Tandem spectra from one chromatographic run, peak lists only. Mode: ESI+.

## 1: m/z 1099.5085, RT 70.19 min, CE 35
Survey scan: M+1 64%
weak, ≤ 10 %: 904.6466; 841.5096; 823.4878; 550.8423. strong, > 10 %: 1082.0151; 970.7902; 953.9059; 808.5673; 550.0712; 421.0860; 403.2179.

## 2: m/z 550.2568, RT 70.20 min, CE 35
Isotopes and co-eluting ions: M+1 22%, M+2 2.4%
weak, ≤ 10 %: 475.3887; 421.2186. strong, > 10 %: 403.3000.

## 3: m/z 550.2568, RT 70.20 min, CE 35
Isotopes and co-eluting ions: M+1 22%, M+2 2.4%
weak, ≤ 10 %: 476.3240; 475.2743. strong, > 10 %: 421.1451; 404.2841; 403.2575.

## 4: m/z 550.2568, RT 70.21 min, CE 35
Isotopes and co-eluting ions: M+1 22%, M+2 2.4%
weak, ≤ 10 %: 477.3008; 476.3080. strong, > 10 %: 422.1883; 405.3487; 404.3624; 403.3009.

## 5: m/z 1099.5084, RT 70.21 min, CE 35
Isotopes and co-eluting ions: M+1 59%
strong, > 10 %: 1081.8274; 1037.9624; 634.0954; 490.2984; 475.9418.

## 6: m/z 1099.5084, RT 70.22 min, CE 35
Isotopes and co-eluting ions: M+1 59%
weak, ≤ 10 %: 1082.4044; 928.5640; 869.7721. strong, > 10 %: 1070.6979; 1056.6479; 1039.5426; 1021.2483; 997.3391; 971.5486; 968.4391; 946.6306; 851.6301; 658.2982; 550.2761.

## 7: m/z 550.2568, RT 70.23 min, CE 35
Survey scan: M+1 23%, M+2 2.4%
weak, ≤ 10 %: 475.2867; 421.2561. strong, > 10 %: 403.2695.

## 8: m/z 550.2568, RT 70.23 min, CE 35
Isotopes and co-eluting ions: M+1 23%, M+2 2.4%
weak, ≤ 10 %: 476.3442; 475.2784. strong, > 10 %: 421.1273; 404.2980; 403.3135.

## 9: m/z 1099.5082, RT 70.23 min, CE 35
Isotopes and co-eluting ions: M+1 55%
strong, > 10 %: 1098.8048.

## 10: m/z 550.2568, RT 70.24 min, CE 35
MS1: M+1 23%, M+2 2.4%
weak, ≤ 10 %: 477.3066; 476.3181; 422.2579; 421.3076. strong, > 10 %: 405.2948; 404.3539; 403.3255.

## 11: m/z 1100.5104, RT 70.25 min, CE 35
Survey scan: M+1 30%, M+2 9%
strong, > 10 %: 1065.4073; 971.3955; 908.7078; 889.1731; 811.9648; 792.6254; 731.5072; 667.2237; 625.9253; 550.2533; 420.2525.

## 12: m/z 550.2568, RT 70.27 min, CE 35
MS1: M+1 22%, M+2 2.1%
weak, ≤ 10 %: 475.4066; 421.1010. strong, > 10 %: 403.2971.

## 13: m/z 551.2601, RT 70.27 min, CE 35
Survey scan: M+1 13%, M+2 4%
weak, ≤ 10 %: 475.2902. strong, > 10 %: 421.1667; 404.3080; 403.3191.

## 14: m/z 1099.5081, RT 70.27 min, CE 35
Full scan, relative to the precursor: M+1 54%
strong, > 10 %: 970.7188.

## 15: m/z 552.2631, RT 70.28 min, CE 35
weak, ≤ 10 %: 476.3060; 422.2229; 421.3185. strong, > 10 %: 405.3083; 404.3130; 403.3383.

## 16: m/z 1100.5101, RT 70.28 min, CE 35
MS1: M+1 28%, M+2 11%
strong, > 10 %: 985.3906; 971.6652; 970.8068; 661.4533; 341.0004.

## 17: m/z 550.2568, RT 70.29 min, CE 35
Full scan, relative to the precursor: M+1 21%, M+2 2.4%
weak, ≤ 10 %: 475.3646; 421.2739. strong, > 10 %: 403.2997.

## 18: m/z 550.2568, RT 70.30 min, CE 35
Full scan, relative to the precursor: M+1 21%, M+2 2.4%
weak, ≤ 10 %: 475.3511. strong, > 10 %: 421.0943; 404.2912; 403.2845.

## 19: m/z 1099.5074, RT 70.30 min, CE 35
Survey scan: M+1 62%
strong, > 10 %: 549.8354.

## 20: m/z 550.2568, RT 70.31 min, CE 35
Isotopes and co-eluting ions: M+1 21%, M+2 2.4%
weak, ≤ 10 %: 477.3653; 476.4579; 423.2210. strong, > 10 %: 422.1686; 405.2950; 404.3239; 403.3046.

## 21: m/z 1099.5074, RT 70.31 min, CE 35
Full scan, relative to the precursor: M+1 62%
strong, > 10 %: 1013.7732; 993.9951; 971.3291; 945.9771; 847.9694; 842.4843; 827.4448; 807.4563; 550.4183.

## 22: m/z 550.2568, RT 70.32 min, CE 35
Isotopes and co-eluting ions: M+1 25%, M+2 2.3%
weak, ≤ 10 %: 475.3860; 421.2103. strong, > 10 %: 403.2883.

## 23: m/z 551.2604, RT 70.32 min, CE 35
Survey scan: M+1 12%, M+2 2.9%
weak, ≤ 10 %: 476.2985; 475.3281. strong, > 10 %: 421.2563; 404.2859; 403.3080.

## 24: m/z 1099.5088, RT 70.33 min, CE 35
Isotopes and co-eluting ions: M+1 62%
strong, > 10 %: 707.8327.

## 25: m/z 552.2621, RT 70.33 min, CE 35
weak, ≤ 10 %: 477.3264; 476.3071. strong, > 10 %: 422.1805; 405.3748; 404.3110; 403.3234.

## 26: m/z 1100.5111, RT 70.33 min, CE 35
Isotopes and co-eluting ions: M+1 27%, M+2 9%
strong, > 10 %: 1082.5564; 1025.2090; 1008.8751; 970.6024; 916.5001; 878.5253; 758.4782; 601.6352; 581.3837; 445.4478.

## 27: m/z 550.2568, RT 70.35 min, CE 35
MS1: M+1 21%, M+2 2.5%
weak, ≤ 10 %: 475.2892; 421.2658. strong, > 10 %: 403.2604.

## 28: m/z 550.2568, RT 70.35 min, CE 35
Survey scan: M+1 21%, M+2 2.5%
weak, ≤ 10 %: 475.3317. strong, > 10 %: 421.1157; 404.3049; 403.3032.

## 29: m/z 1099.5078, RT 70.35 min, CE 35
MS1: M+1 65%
strong, > 10 %: 1063.7637; 997.1945; 966.0248; 936.3627; 815.7151; 709.6154.

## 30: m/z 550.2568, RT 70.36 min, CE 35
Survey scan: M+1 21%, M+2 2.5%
weak, ≤ 10 %: 477.3500; 476.3254; 423.2744. strong, > 10 %: 422.2018; 405.3979; 404.3213; 403.3129.

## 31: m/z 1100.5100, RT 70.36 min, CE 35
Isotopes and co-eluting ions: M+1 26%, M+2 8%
strong, > 10 %: 1082.0247; 971.2389; 954.4808; 928.3202; 925.4249; 859.4275; 695.0408.

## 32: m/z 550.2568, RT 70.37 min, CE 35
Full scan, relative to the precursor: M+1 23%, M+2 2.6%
weak, ≤ 10 %: 475.3646; 421.2902. strong, > 10 %: 403.2766.

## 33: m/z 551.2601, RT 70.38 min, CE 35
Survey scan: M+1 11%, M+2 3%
weak, ≤ 10 %: 475.3183. strong, > 10 %: 421.1673; 404.3060; 403.3224.

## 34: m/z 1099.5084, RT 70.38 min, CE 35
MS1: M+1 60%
strong, > 10 %: 841.3981; 805.8798; 747.9142.

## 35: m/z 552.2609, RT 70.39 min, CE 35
weak, ≤ 10 %: 476.3384; 421.3558. strong, > 10 %: 422.2349; 405.3171; 404.3054; 403.3298.

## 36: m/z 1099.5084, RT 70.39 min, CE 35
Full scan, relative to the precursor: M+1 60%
weak, ≤ 10 %: 1000.2120; 971.5271; 968.4585; 876.1411; 868.7560; 792.6652; 744.6391; 586.6638; 507.3777. strong, > 10 %: 938.8556; 926.3120; 784.7502; 550.3549; 403.3737.

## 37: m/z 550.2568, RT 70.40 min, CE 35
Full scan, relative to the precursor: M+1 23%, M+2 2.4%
weak, ≤ 10 %: 475.3061; 421.1413. strong, > 10 %: 403.2999.

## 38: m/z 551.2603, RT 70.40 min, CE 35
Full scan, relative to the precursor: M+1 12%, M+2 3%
weak, ≤ 10 %: 475.3008. strong, > 10 %: 421.1405; 404.2884; 403.2780.

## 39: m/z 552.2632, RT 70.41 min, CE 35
weak, ≤ 10 %: 476.3093; 422.2148. strong, > 10 %: 405.3102; 404.3120; 403.3466.

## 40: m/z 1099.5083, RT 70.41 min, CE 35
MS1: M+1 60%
strong, > 10 %: 1081.7375; 1034.3375; 1029.4390; 911.6985; 663.3708; 563.6365.

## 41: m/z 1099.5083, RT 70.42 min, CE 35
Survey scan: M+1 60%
weak, ≤ 10 %: 952.6414; 856.1169; 789.7991. strong, > 10 %: 550.2107; 403.2819.

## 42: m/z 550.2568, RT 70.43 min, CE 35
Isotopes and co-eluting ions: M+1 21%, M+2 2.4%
weak, ≤ 10 %: 475.2885; 421.2086. strong, > 10 %: 403.3409.

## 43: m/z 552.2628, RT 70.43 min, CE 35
weak, ≤ 10 %: 477.3079; 476.3321. strong, > 10 %: 422.1967; 405.3122; 404.3054; 403.3353.

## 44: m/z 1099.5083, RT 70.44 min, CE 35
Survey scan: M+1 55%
strong, > 10 %: 1080.8970; 1054.6232; 1006.0177; 970.5092; 811.8469.

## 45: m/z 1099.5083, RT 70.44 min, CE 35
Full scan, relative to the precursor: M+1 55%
strong, > 10 %: 1082.4141; 1071.5891; 1056.1738; 1054.6128; 999.4795; 795.2229; 706.7953; 593.5160; 573.4581; 550.5453.

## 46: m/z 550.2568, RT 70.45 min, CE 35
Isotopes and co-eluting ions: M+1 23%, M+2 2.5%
weak, ≤ 10 %: 475.3530; 421.1588. strong, > 10 %: 403.2823.

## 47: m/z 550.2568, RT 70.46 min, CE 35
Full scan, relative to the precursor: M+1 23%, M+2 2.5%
weak, ≤ 10 %: 475.2997. strong, > 10 %: 421.1722; 404.2811; 403.2704.

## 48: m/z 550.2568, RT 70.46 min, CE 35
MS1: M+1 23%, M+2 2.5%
weak, ≤ 10 %: 477.4046; 476.3471; 423.2858. strong, > 10 %: 422.1722; 405.2852; 404.3250; 403.4149.

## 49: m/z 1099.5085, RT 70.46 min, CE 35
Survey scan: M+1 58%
weak, ≤ 10 %: 799.7258. strong, > 10 %: 1081.4229; 1063.6812; 1052.7839; 1038.5229; 998.9501; 982.9150; 970.8196; 951.5613; 630.6163.

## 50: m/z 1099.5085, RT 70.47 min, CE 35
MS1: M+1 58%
strong, > 10 %: 1066.4891; 1055.4946; 972.6084; 970.4674; 895.9098; 621.1656; 481.4712.

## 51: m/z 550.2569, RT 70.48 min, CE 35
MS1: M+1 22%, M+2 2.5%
weak, ≤ 10 %: 475.3118; 421.0980. strong, > 10 %: 403.3141.

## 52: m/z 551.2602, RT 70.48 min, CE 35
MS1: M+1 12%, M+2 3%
weak, ≤ 10 %: 475.3119. strong, > 10 %: 421.1323; 404.2891; 403.3038.

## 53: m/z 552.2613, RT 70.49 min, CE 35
weak, ≤ 10 %: 477.4362; 476.2513; 423.3007. strong, > 10 %: 422.2273; 405.2897; 404.3286; 403.3250.

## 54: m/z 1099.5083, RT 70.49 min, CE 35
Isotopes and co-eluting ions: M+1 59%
strong, > 10 %: 1082.1179; 1081.0159; 969.7823; 708.3287; 704.3596; 580.8550.

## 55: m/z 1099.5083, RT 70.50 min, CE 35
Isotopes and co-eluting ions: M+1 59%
weak, ≤ 10 %: 1040.0782; 929.7140. strong, > 10 %: 1081.8828; 1056.2416; 1024.5706; 1012.4650; 1002.7196; 971.5312; 953.6580; 947.5074; 868.2675; 811.1692; 697.5416; 640.4739; 550.2413; 378.3604.

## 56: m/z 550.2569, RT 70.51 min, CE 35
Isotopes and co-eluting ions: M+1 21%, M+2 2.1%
weak, ≤ 10 %: 475.3763; 421.1987. strong, > 10 %: 403.3152.

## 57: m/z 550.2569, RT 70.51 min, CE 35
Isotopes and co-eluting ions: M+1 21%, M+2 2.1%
weak, ≤ 10 %: 475.2838. strong, > 10 %: 421.1125; 404.3213; 403.3142.

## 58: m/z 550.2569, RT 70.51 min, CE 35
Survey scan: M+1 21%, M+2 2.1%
weak, ≤ 10 %: 476.3986; 422.1767. strong, > 10 %: 405.3022; 404.3154; 403.3244.

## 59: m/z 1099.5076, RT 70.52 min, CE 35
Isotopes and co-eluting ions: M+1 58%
strong, > 10 %: 1081.5320; 1080.1306; 1027.4980; 1026.6504; 945.9398; 887.1416; 806.5671; 780.2968; 531.5535; 529.9265.

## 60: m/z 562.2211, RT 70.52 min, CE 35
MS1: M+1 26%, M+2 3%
weak, ≤ 10 %: 291.1978. strong, > 10 %: 544.2799; 487.3337; 459.2677; 384.2708; 272.1752.

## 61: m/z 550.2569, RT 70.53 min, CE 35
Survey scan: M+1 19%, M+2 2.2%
weak, ≤ 10 %: 475.3350; 421.1273. strong, > 10 %: 403.3201.

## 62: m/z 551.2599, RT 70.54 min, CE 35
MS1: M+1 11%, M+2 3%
weak, ≤ 10 %: 475.2612. strong, > 10 %: 421.1473; 404.3738; 403.2859.

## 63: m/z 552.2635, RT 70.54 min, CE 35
weak, ≤ 10 %: 477.4003; 476.3066; 422.2255. strong, > 10 %: 405.3743; 404.3194; 403.3331.

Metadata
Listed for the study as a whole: Petroselinum crispum, blank sample
Instrument: LTQ-FT (Thermo Fisher Scientific)
This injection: organism: Petroselinum crispum; cultivar: Paramount; treatment: cultivation shelf grown; tissue: root
Study: LC-MS analysis of parsley
